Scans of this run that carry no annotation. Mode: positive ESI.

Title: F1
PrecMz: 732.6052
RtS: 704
Mz: [184.0739,185.0811,262.2525,263.2549,280.2625,298.2723,414.3000,552.4991,553.4973,570.5020]
y: [100.0,7.6,24.5,7.9,22.9,11.3,14.8,38.4,7.8,7.8]

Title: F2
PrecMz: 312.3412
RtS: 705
Mz: [102.0910,105.0319,125.0935,131.0874]
y: [100.0,35.1,38.0,32.7]

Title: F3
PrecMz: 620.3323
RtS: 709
Mz: [393.9730,461.2351,475.9945,477.9906,533.2551,540.0079,558.0180,561.2875,562.2897,593.2779]
y: [8.3,8.5,8.3,15.9,7.5,39.7,12.9,100.0,38.0,13.7]

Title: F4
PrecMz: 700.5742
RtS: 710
Mz: [121.1016,149.1313,236.2362,248.2372,249.2447,262.2523,263.2552,266.2495,502.4531,643.2855]
y: [14.0,10.2,15.7,99.4,15.8,100.0,14.5,14.6,13.3,17.3]

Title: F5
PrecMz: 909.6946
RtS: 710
Mz: [283.0233,305.9849,306.9855,603.5349]
y: [40.5,100.0,56.0,25.3]

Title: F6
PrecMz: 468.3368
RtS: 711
Mz: [84.9617,95.0824,131.0878,176.0618,216.0664,218.0439,246.0741,450.2163,450.3020,451.3071]
y: [5.0,6.3,5.0,6.3,5.5,4.9,4.8,5.0,100.0,18.9]

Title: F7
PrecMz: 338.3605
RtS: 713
Mz: [95.0846,97.1004,100.0746,107.0850,109.1008,111.0790,114.0918,121.1012,135.1163,149.1331]
y: [66.7,66.0,57.0,84.7,74.8,67.5,73.7,77.5,100.0,71.3]

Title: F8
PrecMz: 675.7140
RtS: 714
Mz: [97.1009,121.1006,156.1409,163.1496,170.1545,184.0716,303.3055,321.3190,338.3412,339.3463]
y: [7.5,7.5,9.5,9.3,11.0,19.5,22.6,26.7,100.0,31.3]

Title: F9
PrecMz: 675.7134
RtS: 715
Mz: [111.1160,128.1063,135.1166,149.1328,163.1479,303.3027,321.3156,322.3182,338.3406,339.3434]
y: [7.7,7.2,11.2,9.7,6.6,23.6,29.1,8.2,100.0,22.7]

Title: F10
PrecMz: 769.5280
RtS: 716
Mz: [184.0737,307.2258,335.2581,362.3031,491.2638,492.2667,493.2646,519.2924,520.2976,521.2999]
y: [10.9,11.4,6.5,12.9,100.0,27.1,5.5,43.8,18.5,7.0]

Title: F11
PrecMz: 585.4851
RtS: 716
Mz: [133.1017,145.1007,147.1165,159.1156,161.1342,173.1341,215.1789,261.2255,307.2230,335.2573]
y: [72.1,58.3,66.1,65.7,58.7,67.7,67.5,58.8,52.3,100.0]

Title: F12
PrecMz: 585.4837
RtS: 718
Mz: [133.1006,135.1158,145.1002,147.1175,161.1330,173.1320,187.1486,307.2283,335.2583,567.4403]
y: [86.2,85.1,81.7,93.9,80.0,78.1,71.2,90.6,93.7,100.0]

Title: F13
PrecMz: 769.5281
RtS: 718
Mz: [243.0842,307.2264,335.2574,469.2825,491.2605,492.2650,493.2692,519.2928,520.2961]
y: [3.2,7.7,4.2,3.3,100.0,24.5,5.4,43.8,12.3]

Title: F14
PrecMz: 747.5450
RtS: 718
Mz: [121.0997,135.1168,149.1324,215.1805,233.1914,261.2214,307.2286,308.2291,335.2581,585.4503]
y: [16.8,24.2,16.8,14.5,22.0,23.2,100.0,26.1,72.3,23.8]

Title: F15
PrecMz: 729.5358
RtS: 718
Mz: [107.0848,121.1021,131.0833,145.1007,161.1299,173.1342,184.0742,215.1816,307.2291,335.2575]
y: [21.7,48.4,36.2,33.8,20.9,24.9,100.0,28.1,53.6,56.3]

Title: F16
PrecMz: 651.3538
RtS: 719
Mz: [473.2332,549.2896,559.2684,560.2741,561.2763,577.2787,587.2624,588.2653,619.2908,620.2940]
y: [7.1,7.6,100.0,48.1,7.7,7.4,23.5,9.6,68.9,34.3]

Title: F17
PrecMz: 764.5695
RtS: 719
Mz: [121.1014,135.1152,184.0724,215.1803,233.1906,261.2253,307.2272,335.2586,336.2629,491.2623]
y: [22.0,14.5,32.5,21.4,18.5,16.0,67.4,100.0,17.4,13.5]

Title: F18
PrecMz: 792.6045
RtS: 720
Mz: [119.0829,179.1394,184.0732,185.0694,277.2170,307.2271,308.2270,331.2639,335.2545,337.2792]
y: [6.3,6.8,100.0,6.7,16.7,11.9,11.2,7.7,14.4,17.2]

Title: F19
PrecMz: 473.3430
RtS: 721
Mz: [79.0560,119.0872,147.1115,249.0680,305.1292,306.1322,361.1928,362.1980,417.2587,418.2659]
y: [3.2,6.3,3.6,23.8,75.8,8.6,100.0,23.8,10.6,3.2]

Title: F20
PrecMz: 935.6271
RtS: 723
Mz: [314.2762,491.2606,519.2787,657.3466,658.3749,769.3399,769.4813,770.4864,771.4695,933.1743]
y: [6.3,10.6,10.0,14.5,5.7,5.6,100.0,37.4,6.8,6.2]

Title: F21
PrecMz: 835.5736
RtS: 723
Mz: [184.0714,238.2469,239.2366,263.2443,336.2257,339.2881,575.5004,576.5051,577.5165,769.4862]
y: [17.8,20.1,14.1,14.6,10.5,36.3,100.0,38.4,13.8,29.0]

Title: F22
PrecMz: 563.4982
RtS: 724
Mz: [93.0699,135.1158,173.1306,215.1801,233.1935,307.2262,308.2275,313.2750,314.2798,404.3243]
y: [15.9,33.3,25.0,76.9,61.5,82.5,14.2,100.0,35.5,14.5]

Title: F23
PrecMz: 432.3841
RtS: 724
Mz: [135.0789,151.0751,152.0837,164.0817,177.0918,189.0905,191.1068,192.1112,203.1074,205.1214]
y: [7.1,32.9,7.8,28.0,5.4,14.9,100.0,15.4,4.3,5.3]

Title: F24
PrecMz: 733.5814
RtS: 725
Mz: [117.0651,149.1314,184.0744,185.0746,304.2656,335.2568,414.2978,623.4341,731.4313,731.5016]
y: [3.8,3.9,100.0,10.7,5.7,5.9,9.9,5.8,3.7,4.7]

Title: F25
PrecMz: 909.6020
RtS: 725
Mz: [283.0222,305.9686,311.2571,347.0885,653.3139,654.3188,659.3657,747.4973,769.4802,770.4760]
y: [22.2,17.6,14.7,15.9,100.0,30.2,50.8,21.6,46.5,21.1]

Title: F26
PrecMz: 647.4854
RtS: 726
Mz: [285.1724,313.2754,335.1794,336.1916,391.1563,391.2071,392.2171,519.4152]
y: [7.8,26.2,100.0,24.6,9.1,57.1,25.6,9.2]

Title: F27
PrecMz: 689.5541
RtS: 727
Mz: [313.2143,435.2688,577.5283,687.5087]
y: [90.8,61.0,58.8,100.0]

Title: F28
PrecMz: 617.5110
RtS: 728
Mz: [335.2174,339.2506,373.9599,393.9716,455.9934,475.9956,477.9901,540.0037,558.0133,561.2872]
y: [31.5,32.6,14.3,29.3,25.8,21.8,47.1,100.0,34.6,21.0]

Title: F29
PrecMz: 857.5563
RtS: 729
Mz: [97.1038,283.0190,284.0225,284.8153,415.2226,575.5095,576.5050,577.5069,597.4879,617.4810]
y: [3.6,100.0,11.8,4.0,3.8,13.1,7.8,4.1,7.8,3.3]

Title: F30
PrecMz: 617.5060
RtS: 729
Mz: [125.9932,335.2210,339.2514,393.9709,413.9778,455.9852,475.9919,477.9903,540.0023,558.0164]
y: [16.9,28.2,23.3,25.7,18.6,23.6,20.7,64.0,100.0,32.9]

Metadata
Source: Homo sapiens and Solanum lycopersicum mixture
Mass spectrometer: maXis
Material: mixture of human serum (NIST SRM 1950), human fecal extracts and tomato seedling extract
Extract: 70/30 methanol/water, SPE Oasis HLB
Serum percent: 0
Data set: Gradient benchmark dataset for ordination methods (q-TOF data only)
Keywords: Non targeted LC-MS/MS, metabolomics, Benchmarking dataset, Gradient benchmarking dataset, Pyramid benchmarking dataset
